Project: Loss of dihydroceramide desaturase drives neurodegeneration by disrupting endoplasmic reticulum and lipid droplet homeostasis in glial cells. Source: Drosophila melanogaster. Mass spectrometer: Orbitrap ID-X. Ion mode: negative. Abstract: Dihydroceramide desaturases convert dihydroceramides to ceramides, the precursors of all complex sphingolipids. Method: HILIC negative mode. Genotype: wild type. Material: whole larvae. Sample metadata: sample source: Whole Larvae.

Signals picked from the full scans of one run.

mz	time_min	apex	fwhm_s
91.022	5.09	1.2e5	14
173.488	5.09	8.5e4	6
196.055	5.09	1.9e4	11
118.041	5.09	1.7e4	6
117.035	5.09	1.6e4	9
73.029	5.09	1.6e4	7
144.020	5.09	1.6e4	3
180.074	5.10	1.5e5	4
202.071	5.10	9.5e4	2
206.046	5.10	3.2e4	8
202.088	5.10	2.7e4	5
116.072	5.10	9.6e4	15
95.980	5.10	4.1e4	20
183.074	5.10	3.9e4	7
155.002	5.10	1.4e4	7
162.056	5.11	1.4e5	8
134.061	5.11	1.1e5	9
363.149	5.11	3.9e4	4
222.098	5.11	3.4e4	7
208.062	5.11	1.8e4	8
127.051	5.11	1.7e4	4
144.057	5.11	1.5e4	12
180.073	5.12	1.4e5	8
223.073	5.12	6.3e4	9
173.490	5.12	4.9e4	4
316.532	5.12	1.9e4	5
169.099	5.12	1.8e4	8
106.042	5.12	1.7e4	7
160.040	5.12	1.3e4	8
285.046	5.12	1.3e4	3
187.109	5.12	7.4e4	8
135.045	5.12	4.0e4	13
371.137	5.12	2.3e4	3
125.899	5.12	1.8e4	62
103.040	5.13	4.4e4	62
112.986	5.13	2.9e4	32
390.141	5.13	1.4e4	7
74.025	5.14	4.4e4	17
166.035	5.14	3.7e4	7
180.089	5.14	2.8e4	9
82.030	5.14	2.1e4	58
160.062	5.14	1.8e4	7
88.040	5.15	1.1e5	12
165.042	5.15	4.6e4	8
346.056	5.15	2.4e4	8
181.076	5.15	2.1e4	5
250.093	5.15	1.6e4	4
132.046	5.15	1.4e4	5
76.970	5.15	6.5e4	6
100.040	5.16	1.4e4	10
146.082	5.17	1.5e5	9
121.029	5.17	2.4e4	36
360.131	5.17	1.5e4	2
118.041	5.17	1.2e4	15
391.155	5.18	2.3e4	5
320.092	5.18	2.2e4	7
384.126	5.18	1.8e4	4
148.040	5.18	2.6e4	58
142.051	5.18	1.4e4	14
95.980	5.20	3.1e4	3
130.087	5.21	1.4e5	2
137.024	5.21	8.1e4	7
145.051	5.21	3.1e4	11
161.046	5.21	1.3e5	9
204.034	5.21	1.8e4	8
209.067	5.21	1.7e4	9
302.136	5.21	1.4e4	7
97.041	5.22	6.2e4	5
90.010	5.22	3.7e4	3
130.041	5.22	1.7e4	7
91.022	5.23	1.0e5	3
78.959	5.23	1.3e4	11
188.068	5.24	2.4e4	8
293.099	5.24	1.4e4	9
88.041	5.25	9.3e4	3
91.022	5.26	1.1e5	8
350.048	5.26	9.9e4	9
91.030	5.26	7.0e4	8
76.970	5.26	6.4e4	4
141.021	5.26	6.3e4	7
217.119	5.26	2.5e4	8
130.087	5.27	1.3e5	7
102.056	5.27	2.7e4	15
74.025	5.29	3.8e4	9
99.020	5.30	6.5e4	12
122.878	5.30	2.3e4	11
119.035	5.30	5.9e4	11
92.025	5.30	3.3e4	8
253.093	5.30	1.2e4	10
296.942	5.31	1.9e4	10
167.021	5.32	2.0e5	6
166.054	5.32	6.7e4	15
352.064	5.32	6.5e4	17
95.980	5.33	3.3e4	6
397.116	5.33	2.6e4	5
85.030	5.33	2.2e4	3
90.010	5.34	4.2e4	17
369.121	5.34	2.2e4	6
159.031	5.35	2.0e4	26
119.035	5.35	9.1e4	3
83.014	5.36	1.4e4	7
141.021	5.37	5.4e4	4
130.041	5.37	1.6e4	7
366.108	5.38	1.1e5	12
239.077	5.38	5.6e4	10
309.109	5.38	4.4e4	8
361.133	5.38	3.0e4	8
242.052	5.38	3.0e4	15
123.020	5.38	1.2e4	27
283.030	5.39	1.7e4	13
91.022	5.40	1.0e5	2
76.970	5.40	6.8e4	10
74.025	5.40	3.2e4	2
87.009	5.40	8.5e4	5
141.021	5.42	4.6e4	2
149.045	5.42	3.0e4	6
215.033	5.43	1.8e5	12
166.054	5.43	6.0e4	4
217.030	5.43	5.2e4	12
547.171	5.43	4.3e4	8
125.011	5.43	3.7e4	9
161.046	5.44	2.0e5	19
131.035	5.44	1.1e5	2
337.077	5.44	5.9e4	11
304.071	5.44	3.1e4	10
125.007	5.44	1.4e4	7
249.022	5.44	1.3e4	7
74.025	5.44	3.9e4	2
131.035	5.45	1.1e5	2
153.017	5.47	1.3e4	14
91.022	5.48	1.0e5	6
87.009	5.48	7.6e4	6
547.171	5.48	4.8e4	5
546.175	5.48	1.2e4	10
114.936	5.49	4.6e4	3
149.045	5.49	2.9e4	2
141.017	5.49	1.6e4	27
130.041	5.49	1.8e4	5
74.025	5.50	1.0e5	3
97.041	5.50	6.6e4	3
145.051	5.50	3.0e4	10
125.900	5.50	2.6e4	29
354.228	5.50	2.1e4	3
125.899	5.50	1.6e4	29
166.054	5.51	6.6e4	15
91.030	5.51	6.1e4	5
141.031	5.51	2.5e4	26
298.114	5.52	1.3e5	9
85.030	5.52	3.9e4	9
306.100	5.52	1.6e4	5
240.052	5.52	1.3e4	5
128.035	5.53	1.8e5	11
97.041	5.53	6.8e4	6
98.025	5.53	4.3e4	35
471.072	5.53	4.2e4	7
346.040	5.53	2.8e4	11
130.931	5.53	2.7e4	18
207.051	5.53	1.7e4	7
312.937	5.53	1.3e4	7
116.025	5.53	3.7e4	19
149.045	5.53	3.4e4	6
116.035	5.53	2.0e4	50
99.020	5.54	7.5e4	8
141.021	5.54	5.7e4	7
134.047	5.54	3.2e4	2
92.025	5.54	3.2e4	5
74.025	5.55	1.5e5	8
694.122	5.55	3.0e4	2
96.970	5.55	1.5e4	1
143.035	5.56	1.6e5	2
90.010	5.56	3.8e4	5
130.087	5.56	1.2e5	15
202.072	5.56	4.8e4	6
299.118	5.56	1.3e4	8
202.087	5.57	1.9e4	5
202.088	5.57	1.7e4	1
161.046	5.58	1.7e5	2
202.086	5.58	4.4e4	5
173.489	5.58	2.8e4	5
164.072	5.58	2.8e4	33
157.052	5.58	2.5e4	28
284.268	5.58	2.1e4	28
116.934	5.58	2.0e4	33
202.057	5.58	1.9e4	7
201.125	5.58	1.4e4	10
95.980	5.59	3.5e4	6
160.062	5.59	2.2e4	11
228.064	5.59	1.4e4	9
249.055	5.59	9.6e4	9
91.030	5.59	6.4e4	3
250.093	5.59	5.3e4	10
202.084	5.59	4.6e4	3
173.488	5.59	3.5e4	5
107.025	5.59	2.7e4	52
130.041	5.59	2.5e4	8
368.037	5.59	2.5e4	7
335.065	5.59	1.8e4	6
124.040	5.59	1.5e4	28
201.071	5.59	1.5e4	6
499.152	5.59	1.4e4	7
120.057	5.59	1.3e4	14
228.205	5.59	1.3e4	11
548.103	5.59	1.2e4	10
118.053	5.59	1.2e4	8
347.052	5.60	1.1e5	8
76.970	5.60	8.1e4	5
141.021	5.60	6.4e4	7
424.033	5.60	4.8e4	8
134.047	5.60	4.0e4	4
281.249	5.60	3.5e4	17
597.158	5.60	3.4e4	7
225.186	5.60	3.0e4	53
96.960	5.60	1.9e4	11
596.119	5.60	1.6e4	5
86.515	5.60	1.5e4	10
171.078	5.61	2.2e4	5
715.103	5.61	2.1e4	8
547.171	5.61	1.6e4	5
534.107	5.61	1.5e4	11
86.514	5.61	1.4e4	10
158.036	5.61	1.2e4	32
112.052	5.62	6.1e4	3
90.010	5.62	4.2e4	13
121.041	5.62	3.1e4	15
253.218	5.62	1.5e4	27
181.052	5.62	1.2e4	37
227.202	5.62	5.1e4	34
134.047	5.62	4.1e4	2
256.237	5.62	2.1e4	20
346.073	5.63	1.6e4	10
91.030	5.64	6.7e4	4
202.071	5.64	3.2e4	3
96.009	5.64	1.2e4	7
146.046	5.65	4.9e4	2
222.062	5.65	4.5e4	15
149.045	5.65	3.3e4	2
91.022	5.66	1.2e5	11
99.020	5.66	7.2e4	6
116.072	5.66	5.0e4	4
96.977	5.66	2.6e4	46
94.013	5.66	1.7e4	11
112.052	5.66	6.1e4	6
102.056	5.67	4.9e4	10
202.072	5.67	2.5e4	4
110.940	5.67	2.4e4	56
309.109	5.67	1.8e4	8
121.029	5.67	1.6e4	11
267.072	5.68	6.0e4	7
141.021	5.68	5.5e4	2
85.030	5.68	4.6e4	15
149.046	5.68	4.4e4	2
359.119	5.68	3.2e4	10
103.040	5.69	3.5e4	2
76.970	5.69	7.8e4	5
95.980	5.69	3.4e4	12
144.067	5.69	1.9e4	7
547.171	5.69	1.9e4	4
119.035	5.70	1.5e5	9
87.009	5.70	8.0e4	2
97.041	5.70	4.7e4	2
98.025	5.70	3.8e4	10
157.052	5.70	1.9e4	20
96.970	5.70	1.5e4	13
171.006	5.70	1.4e4	7
153.017	5.70	1.3e4	7
293.099	5.71	7.4e4	5
141.021	5.71	4.7e4	16
203.067	5.71	1.9e4	7
107.035	5.71	1.2e4	7
429.126	5.71	1.2e4	7
131.035	5.72	1.3e5	7
125.024	5.72	4.4e4	11
87.009	5.73	9.1e4	3
76.970	5.73	5.7e4	3
97.041	5.73	4.8e4	5
83.014	5.73	1.7e4	9
131.035	5.73	1.2e5	3
134.047	5.73	1.7e4	2
118.051	5.74	9.5e4	3
83.025	5.77	4.1e4	15
653.142	5.77	2.8e4	10
131.046	5.77	1.8e4	7
149.045	5.77	1.7e4	3
152.534	5.77	1.1e5	2
275.089	5.77	2.9e4	10
168.028	5.78	5.1e4	13
315.081	5.78	3.6e4	9
129.039	5.79	4.8e4	12
147.043	5.79	3.6e4	10
99.009	5.80	1.0e5	3
103.059	5.80	2.1e4	6
71.014	5.80	1.7e5	1
152.534	5.80	1.6e5	2
306.065	5.80	1.9e4	5
309.076	5.81	1.3e4	9
272.089	5.82	3.5e4	9
307.074	5.82	2.1e4	7
231.062	5.82	2.1e4	6
614.164	5.82	1.3e4	5
101.025	5.83	1.8e5	3
152.535	5.83	1.8e5	6
99.009	5.83	1.4e5	2
71.014	5.83	1.1e5	3
146.049	5.83	5.5e4	7
74.025	5.83	3.6e4	11
347.059	5.83	2.0e4	3
148.050	5.84	6.2e4	10
146.051	5.84	1.6e4	11
99.009	5.84	1.2e5	11
613.162	5.84	7.5e4	7
146.049	5.84	5.8e4	5
189.088	5.84	4.1e4	9
173.488	5.84	2.5e4	3
146.053	5.84	1.3e4	9
153.036	5.85	2.3e4	8
93.046	5.86	6.6e4	2
98.025	5.86	3.0e4	13
331.555	5.86	1.6e4	7
288.066	5.86	1.3e4	7
635.145	5.86	1.2e4	6
113.024	5.87	8.4e4	3
664.120	5.87	5.6e4	8
261.073	5.87	3.2e4	6
328.058	5.87	2.8e4	11
173.489	5.87	2.1e4	7
159.031	5.87	1.7e4	12
323.028	5.87	1.6e4	6
87.009	5.88	3.4e4	5
146.050	5.88	2.0e4	10
347.059	5.88	1.8e4	4
114.020	5.89	2.7e4	4
614.166	5.89	1.4e4	2
76.970	5.90	4.8e4	6
358.033	5.90	2.7e4	6
89.037	5.90	1.9e4	7
323.097	5.90	1.7e4	9
91.030	5.90	5.1e4	2
112.052	5.90	5.0e4	16
521.120	5.90	1.4e4	2
114.056	5.91	1.6e5	2
110.072	5.91	1.1e5	4
108.057	5.92	1.5e4	11
174.036	5.93	1.4e4	4
366.049	5.94	7.8e4	8
136.052	5.94	4.2e4	13
130.051	5.94	7.7e4	10
112.040	5.94	5.2e4	5
114.020	5.94	3.2e4	6
521.120	5.94	1.7e4	4
155.059	5.95	5.7e4	10
102.056	5.96	1.2e5	5
99.009	5.96	4.3e4	5
137.036	5.97	6.1e4	9
521.122	5.97	1.6e4	4
110.072	5.97	1.2e5	6
83.025	5.97	4.1e4	3
118.041	5.97	3.0e4	14
98.025	5.97	2.8e4	4
88.042	5.97	1.5e4	3
402.006	5.97	1.2e4	6
114.056	5.98	2.0e5	10
89.024	5.98	1.6e5	2
346.056	5.98	1.5e5	3
180.067	5.98	1.1e5	3
130.087	5.98	9.1e4	4
101.024	5.98	6.5e4	4
76.970	5.98	4.3e4	6
90.010	5.98	3.3e4	11
124.007	5.98	2.7e4	2
215.033	5.98	1.6e4	2
89.044	5.99	6.7e4	4
308.073	5.99	1.3e4	3
167.021	6.00	1.3e5	3
118.023	6.00	8.4e4	3
99.020	6.01	5.7e4	12
176.044	6.01	4.4e4	5
411.165	6.01	2.0e4	6
243.099	6.01	1.5e4	7
331.114	6.01	1.4e4	7
91.022	6.01	8.2e4	10
91.030	6.02	4.4e4	7
98.025	6.02	2.7e4	2
256.096	6.02	1.5e4	7
130.041	6.02	1.2e4	3
112.052	6.03	4.3e4	5
89.024	6.04	1.3e5	13
113.036	6.04	4.0e4	4
98.025	6.04	2.9e4	2
97.041	6.05	4.3e4	3
99.020	6.06	5.0e4	4
141.021	6.06	4.8e4	13
130.041	6.06	1.3e4	3
91.022	6.07	7.6e4	3
73.029	6.07	4.7e4	4
83.025	6.07	3.9e4	4
90.010	6.07	3.2e4	5
247.094	6.07	1.9e4	6
114.056	6.07	1.7e5	4
167.021	6.07	9.2e4	2
118.051	6.07	5.2e4	5
